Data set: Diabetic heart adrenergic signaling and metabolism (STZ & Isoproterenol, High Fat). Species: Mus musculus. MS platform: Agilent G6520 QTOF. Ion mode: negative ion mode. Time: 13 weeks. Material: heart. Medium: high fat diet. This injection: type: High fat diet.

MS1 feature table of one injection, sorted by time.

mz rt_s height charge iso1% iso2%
668.550 478 1.3e3 1 51 -
227.189 478 9.9e2 - - -
907.505 478 8.3e2 - - -
147.040 479 1.3e3 - - -
303.219 479 1.0e3 - - -
928.497 479 8.7e2 - - -
600.213 480 1.2e3 - - -
881.495 481 3.5e3 1 57 -
865.550 481 1.5e3 - - -
790.506 482 3.0e3 - - -
539.118 482 1.7e3 - - -
329.227 482 1.5e3 - - -
116.955 483 1.2e3 - - -
171.092 483 9.2e2 - - -
171.124 484 8.3e2 - - -
237.079 485 2.7e3 - - -
157.114 485 8.3e2 - - -
406.139 486 2.3e3 - - -
882.512 486 1.5e3 - - -
289.045 486 8.8e2 - - -
391.271 487 9.5e2 - - -
909.501 487 9.4e2 - - -
183.953 488 3.8e3 - - -
884.503 488 8.4e2 - - -
285.088 489 2.1e3 - - -
820.527 489 1.1e3 - - -
1015.525 489 9.7e2 1 56 51
386.905 489 9.0e2 - - -
833.552 489 8.5e2 1 48 -
562.498 490 2.8e3 - - -
328.948 490 2.8e3 - - -
599.477 490 2.1e3 - - -
330.949 490 1.6e3 - - -
475.940 490 1.6e3 - - -
329.224 491 1.8e3 - - -
180.028 491 1.6e3 - - -
236.082 491 8.7e2 - - -
477.937 491 8.3e2 - - -
622.518 492 1.1e3 1 49 -
908.542 492 9.7e2 - - -
565.976 492 8.9e2 - - -
872.535 492 8.8e2 - - -
580.948 493 1.8e3 - - -
180.024 493 1.6e3 - - -
563.502 493 1.1e3 - - -
146.018 493 8.7e2 - - -
442.119 493 8.6e2 - - -
410.111 494 2.2e3 1 21 -
145.982 494 8.7e2 - - -
558.966 495 2.3e3 - - -
711.959 495 1.8e3 - - -
1104.558 495 1.5e3 1 49 -
433.957 495 1.5e3 - - -
836.980 495 1.3e3 1 29 -
689.984 495 1.3e3 - - -
292.973 495 8.4e2 - - -
558.969 496 2.3e3 - - -
933.567 496 1.7e3 - - -
566.972 496 1.5e3 - - -
310.983 496 1.3e3 - - -
830.969 496 1.1e3 - - -
390.151 496 9.2e2 - - -
222.015 496 8.8e2 - - -
814.996 497 3.6e3 1 32 -
401.929 497 9.2e2 - - -
206.003 497 8.8e2 - - -
961.996 497 8.7e2 - - -
600.473 498 2.1e3 1 40 -
628.520 498 1.6e3 - - -
937.975 498 8.8e2 - - -
285.092 499 2.0e3 - - -
1065.021 500 1.9e3 - - -
907.544 500 1.7e3 - - -
816.994 500 1.2e3 - - -
1067.019 500 1.1e3 - - -
482.100 500 8.7e2 - - -
1087.001 500 8.2e2 - - -
960.573 501 1.8e3 - - -
759.491 501 1.3e3 - - -
821.507 502 2.2e3 - - -
940.006 502 2.0e3 1 30 39
808.988 502 2.0e3 - - -
422.083 502 1.5e3 - - -
536.986 503 3.0e3 1 23 37
1190.034 503 1.1e3 - - -
330.960 503 9.3e2 - - -
192.055 504 2.4e3 - - -
787.008 504 2.1e3 1 26 53
202.097 504 1.1e3 - - -
933.999 504 9.9e2 - - -
822.508 505 1.3e3 1 38 -
422.211 505 8.3e2 - - -
909.522 505 8.1e2 - - -
288.963 506 9.8e2 - - -
991.920 506 9.6e2 - - -
525.008 507 1.2e3 - - -
1127.093 507 1.1e3 - - -
422.079 508 1.1e3 - - -
397.998 509 1.4e3 - - -
912.019 510 1.5e3 - - -
273.989 510 8.6e2 - - -
210.033 512 1.0e3 - - -
1074.567 512 9.4e2 - - -
913.507 513 2.4e3 1 59 -
206.000 513 2.1e3 - - -
887.491 515 3.2e3 1 52 -
1084.574 515 1.3e3 - - -
936.569 516 1.0e3 - - -
1137.570 517 1.3e3 - - -
914.016 517 8.5e2 2 167 -
244.091 518 8.9e2 - - -
999.574 518 8.2e2 - - -
1001.887 519 1.0e3 - - -
158.072 519 9.4e2 - - -
937.988 519 8.7e2 - - -
1025.041 520 1.5e3 - - -
999.891 520 1.0e3 - - -
1000.579 520 9.4e2 - - -
1082.577 521 2.3e3 - - -
1136.077 522 4.1e3 1 52 -
503.027 522 2.8e3 - - -
1002.073 523 2.1e3 1 76 -
158.074 523 9.0e2 - - -
628.039 524 1.7e3 - - -
754.050 524 1.2e3 1 55 -
375.022 525 2.4e3 - - -
1128.080 525 1.9e3 - - -
1138.075 525 9.0e2 - - -
1135.080 526 3.4e3 - - -
376.017 526 3.1e3 - - -
1064.077 526 1.4e3 - - -
711.917 526 8.3e2 - - -
1062.084 527 3.1e3 2 165 -
1126.586 527 2.6e3 - - -
627.042 527 2.4e3 - - -
900.041 527 2.1e3 - - -
896.563 527 9.2e2 - - -
502.031 528 4.0e3 - - -
1199.084 528 3.2e3 - - -
1022.058 529 4.0e3 - - -
1147.070 530 4.0e3 - - -
1127.085 530 2.8e3 - - -
1127.583 530 8.1e2 - - -
1072.573 531 2.0e3 1 94 61
1073.075 531 1.2e3 2 154 -
1150.062 531 1.2e3 - - -
1135.579 532 2.4e3 1 108 53
991.931 532 8.1e2 - - -
1198.086 533 3.1e3 - - -
647.025 533 2.7e3 - - -
1083.578 533 1.8e3 - - -
121.022 533 1.3e3 - - -
273.993 534 8.4e2 - - -
775.030 535 2.4e3 - - -
649.023 535 9.1e2 - - -
461.190 536 1.2e3 - - -
889.503 536 8.3e2 - - -
285.091 537 8.5e2 - - -
1047.015 538 1.2e3 - - -
915.516 538 8.1e2 - - -
691.967 538 8.0e2 - - -
648.021 539 4.2e3 - - -
397.999 539 1.8e3 - - -
74.020 539 1.2e3 - - -
1147.569 539 1.1e3 - - -
273.988 539 9.4e2 - - -
858.493 540 3.9e3 - - -
1146.570 540 9.0e2 - - -
554.121 540 8.8e2 - - -
886.515 540 8.0e2 - - -
1168.049 541 4.3e3 1 39 62
525.006 541 1.3e3 - - -
670.002 542 1.9e3 - - -
397.004 542 1.5e3 - - -
934.570 542 1.1e3 - - -
469.081 542 1.1e3 - - -
1190.033 543 2.9e3 1 36 58
173.108 543 1.1e3 - - -
922.021 543 9.3e2 - - -
830.472 543 8.8e2 2 126 -
205.999 544 3.0e3 - - -
558.967 544 2.2e3 - - -
177.029 544 8.4e2 - - -
872.507 545 1.9e3 1 46 -
860.504 545 1.6e3 1 37 -
851.464 545 8.6e2 1 44 -
265.035 546 1.9e3 - - -
961.990 547 4.0e3 1 35 44
1086.999 547 4.0e3 1 37 48
292.973 547 1.8e3 - - -
1112.950 547 1.2e3 - - -
1108.982 548 3.1e3 1 29 44
580.949 548 2.1e3 - - -
310.981 548 1.7e3 - - -
145.981 548 1.6e3 - - -
286.089 548 1.5e3 - - -
376.953 548 1.2e3 - - -
818.995 548 1.0e3 - - -
310.984 549 1.8e3 - - -
1104.559 549 1.4e3 1 86 -
457.975 549 1.0e3 - - -
211.068 549 8.3e2 - - -
1005.952 550 2.7e3 1 30 47
1130.964 550 2.0e3 1 36 43
433.957 550 1.6e3 - - -
727.945 550 1.4e3 - - -
132.076 550 1.3e3 - - -
158.074 550 1.1e3 - - -
852.954 550 1.1e3 - - -
909.493 550 1.0e3 1 60 -
874.940 550 9.1e2 - - -
880.010 551 1.8e3 - - -
1152.942 551 1.7e3 1 28 58
1063.906 551 9.4e2 - - -
316.025 551 8.6e2 - - -
285.090 551 8.3e2 - - -
1027.005 551 8.3e2 - - -
733.020 552 3.7e3 1 19 27
622.933 552 3.7e3 - - -
330.949 552 2.5e3 - - -
754.074 552 2.3e3 - - -
624.930 552 2.2e3 - - -
769.927 552 2.2e3 - - -
771.921 552 1.5e3 - - -
916.918 552 1.4e3 - - -
901.064 552 1.0e3 - - -
489.122 552 8.2e2 - - -
643.986 553 3.6e3 1 20 -
477.937 553 2.9e3 - - -
461.019 553 2.7e3 - - -
790.978 553 2.1e3 1 23 -
562.498 553 9.4e2 - - -
922.122 553 9.2e2 - - -
682.886 553 8.8e2 - - -
937.973 554 1.7e3 - - -
129.035 554 1.6e3 - - -
468.066 554 1.5e3 - - -
308.020 554 1.5e3 - - -
701.943 554 1.4e3 - - -
67.025 554 1.0e3 - - -
197.021 554 1.0e3 - - -
615.051 554 9.6e2 - - -
938.964 554 9.1e2 - - -
455.016 554 8.6e2 - - -
756.069 554 8.5e2 - - -
680.891 554 8.1e2 - - -
321.071 555 3.0e3 1 15 -
599.478 555 1.6e3 - - -
533.897 555 1.3e3 - - -
535.894 555 1.1e3 - - -
227.189 555 1.1e3 - - -
721.474 555 9.0e2 - - -
518.975 555 8.2e2 - - -
1015.524 555 8.1e2 - - -
665.039 556 4.1e3 - - -
775.130 556 2.3e3 1 37 23
667.039 556 2.0e3 - - -
554.951 556 2.0e3 - - -
812.034 556 1.6e3 - - -
703.944 556 1.2e3 - - -
379.024 556 1.2e3 - - -
814.031 556 1.1e3 - - -
869.988 556 1.1e3 - - -
909.485 556 9.5e2 - - -
848.939 556 9.2e2 - - -
833.085 557 1.8e3 1 44 -
556.949 557 1.7e3 - - -
263.011 557 1.6e3 - - -
871.986 557 9.1e2 - - -
351.998 558 4.5e3 1 14 -
504.054 558 1.7e3 - - -
462.089 558 1.6e3 - - -
722.996 558 1.5e3 1 27 96
386.904 558 1.5e3 - - -
489.116 558 1.2e3 - - -
614.905 558 9.1e2 - - -
409.956 559 2.2e3 - - -
175.076 559 1.8e3 - - -
796.185 559 1.6e3 - - -
600.473 559 1.4e3 - - -
547.079 559 1.4e3 - - -
893.041 559 1.2e3 - - -
374.050 559 1.0e3 - - -
782.949 559 8.9e2 - - -
943.173 559 8.5e2 - - -
598.474 560 3.5e3 - - -
372.056 560 2.2e3 - - -
854.139 560 1.8e3 - - -
688.091 560 1.8e3 - - -
280.223 560 1.1e3 - - -
835.086 560 1.0e3 - - -
686.095 561 3.9e3 - - -
232.035 561 1.9e3 - - -
395.090 561 1.7e3 - - -
354.017 561 1.6e3 - - -
891.043 561 1.2e3 - - -
183.008 561 1.2e3 - - -
411.965 561 1.1e3 - - -
497.112 561 8.1e2 - - -
817.238 561 8.1e2 - - -
578.000 562 2.8e3 - - -
650.119 562 1.7e3 - - -
915.526 562 1.7e3 1 58 -
400.081 562 1.5e3 - - -
570.256 562 1.4e3 - - -
351.005 562 1.3e3 - - -
510.170 562 1.1e3 - - -
767.101 562 1.1e3 - - -
668.546 562 9.1e2 - - -
1001.129 562 8.9e2 - - -
407.959 563 3.1e3 - - -
979.623 563 2.8e3 - - -
482.142 563 2.8e3 - - -
744.050 563 2.0e3 - - -
746.045 563 1.5e3 - - -
183.006 563 1.3e3 - - -
467.912 563 1.3e3 - - -
912.097 563 1.1e3 - - -
483.079 563 9.8e2 - - -
364.105 563 9.4e2 - - -
875.195 563 9.3e2 - - -
598.056 563 8.7e2 - - -
649.198 564 3.4e3 - - -
707.149 564 2.4e3 - - -
329.073 564 1.7e3 - - -
132.078 564 1.5e3 - - -
262.965 564 1.4e3 - - -
729.130 564 1.2e3 - - -
635.959 564 1.1e3 - - -
364.110 564 1.1e3 - - -
465.915 564 1.0e3 - - -
930.527 564 1.0e3 1 63 -
856.135 564 8.8e2 - - -
149.026 564 8.7e2 - - -
429.012 565 4.4e3 - - -
431.007 565 3.4e3 - - -
561.080 565 3.1e3 - - -
525.107 565 2.4e3 1 37 -
599.054 565 2.1e3 - - -
540.029 565 2.0e3 - - -
172.051 565 1.5e3 - - -
206.005 565 1.5e3 - - -
709.139 565 1.4e3 - - -
504.122 565 1.3e3 - - -
306.985 565 9.2e2 - - -
802.007 565 8.9e2 - - -
429.107 565 8.6e2 - - -
597.059 566 3.0e3 - - -
561.085 566 2.9e3 - - -
315.103 566 2.1e3 - - -
671.173 566 1.4e3 - - -
657.012 566 1.3e3 - - -
765.107 566 1.3e3 - - -
655.019 566 1.0e3 - - -
914.087 566 9.9e2 - - -
804.005 566 9.5e2 - - -
820.438 566 8.6e2 - - -
430.009 566 8.1e2 - - -
576.004 567 3.7e3 - - -
228.055 567 1.9e3 - - -
150.009 567 1.6e3 - - -
601.052 567 9.0e2 - - -
397.053 568 2.6e3 1 22 -
371.983 568 2.3e3 - - -
260.966 568 2.2e3 - - -
583.063 568 1.4e3 - - -
563.084 568 1.2e3 - - -
619.039 568 1.2e3 - - -
937.981 568 8.0e2 - - -
450.993 569 2.2e3 - - -
395.035 569 1.9e3 - - -
590.227 569 1.6e3 - - -
486.970 569 1.4e3 - - -
284.945 569 1.1e3 - - -
633.959 569 9.8e2 - - -
542.025 569 9.8e2 - - -
415.018 570 3.5e3 - - -
263.016 570 1.7e3 - - -
463.023 570 1.6e3 - - -
411.970 570 1.3e3 - - -
373.982 570 1.1e3 - - -
738.480 570 8.2e2 - - -
264.982 571 3.8e3 - - -
452.992 571 1.4e3 - - -
266.979 571 1.2e3 - - -
417.014 571 1.1e3 - - -
562.008 571 1.0e3 - - -
274.004 571 9.8e2 - - -
621.034 571 8.5e2 - - -
488.964 572 1.6e3 - - -
327.217 572 8.9e2 - - -
605.041 572 8.8e2 - - -
336.008 572 8.4e2 - - -
455.009 573 1.7e3 - - -
390.907 573 1.0e3 - - -
226.988 574 3.2e3 - - -
312.986 574 3.2e3 - - -
388.908 574 1.7e3 - - -
285.086 574 1.2e3 - - -
805.454 574 1.1e3 - - -
